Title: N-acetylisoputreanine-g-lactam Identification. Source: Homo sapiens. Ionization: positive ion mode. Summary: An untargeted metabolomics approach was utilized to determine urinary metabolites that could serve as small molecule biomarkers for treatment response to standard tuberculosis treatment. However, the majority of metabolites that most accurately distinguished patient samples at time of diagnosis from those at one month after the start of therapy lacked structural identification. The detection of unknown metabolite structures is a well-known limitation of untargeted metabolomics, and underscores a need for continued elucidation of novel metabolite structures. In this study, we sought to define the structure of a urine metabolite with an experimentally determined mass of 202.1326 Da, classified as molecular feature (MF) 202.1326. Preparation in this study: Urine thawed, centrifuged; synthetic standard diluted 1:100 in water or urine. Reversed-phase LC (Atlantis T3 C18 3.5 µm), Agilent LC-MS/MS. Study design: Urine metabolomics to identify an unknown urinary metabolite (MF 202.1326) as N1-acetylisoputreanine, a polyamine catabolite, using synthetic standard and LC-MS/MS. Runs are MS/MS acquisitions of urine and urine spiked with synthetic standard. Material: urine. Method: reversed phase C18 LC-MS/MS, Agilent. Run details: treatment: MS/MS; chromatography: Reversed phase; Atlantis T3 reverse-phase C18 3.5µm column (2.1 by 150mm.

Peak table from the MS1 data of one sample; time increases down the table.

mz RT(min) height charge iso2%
201.160 16.45 2.4e3 - -
183.085 16.46 1.6e3 - -
183.147 16.47 1.9e3 - -
189.054 16.47 1.8e3 - -
116.111 16.48 2.6e3 - -
131.984 16.48 1.4e3 - -
194.998 16.48 1.4e3 - -
87.092 16.49 1.4e3 - -
217.190 16.50 1.3e3 - -
111.058 16.51 1.3e3 - -
89.063 16.52 2.0e3 - -
100.419 16.52 1.5e3 - -
131.979 16.52 1.3e3 - -
139.054 16.53 1.9e3 - -
129.055 16.55 2.0e3 - -
207.112 16.55 1.7e3 - -
61.226 16.55 1.6e3 - -
176.993 16.55 1.5e3 - -
388.981 16.55 1.3e3 - -
146.085 16.56 2.1e3 - -
173.082 16.56 1.7e3 - -
138.061 16.56 1.6e3 - -
129.014 16.57 1.4e3 - -
84.038 16.58 1.5e3 - -
110.057 16.58 1.4e3 - -
131.071 16.58 1.3e3 - -
145.046 16.59 2.6e3 - -
183.083 16.59 1.5e3 - -
189.057 16.60 1.7e3 - -
61.262 16.60 1.5e3 - -
138.058 16.61 1.8e3 - -
160.098 16.61 1.5e3 - -
130.091 16.62 2.5e3 - -
153.070 16.62 1.8e3 - -
133.103 16.62 1.8e3 - -
110.040 16.63 1.7e3 - -
299.020 16.63 1.5e3 - -
157.088 16.63 1.4e3 - -
129.058 16.65 1.9e3 - -
102.108 16.66 3.0e3 - -
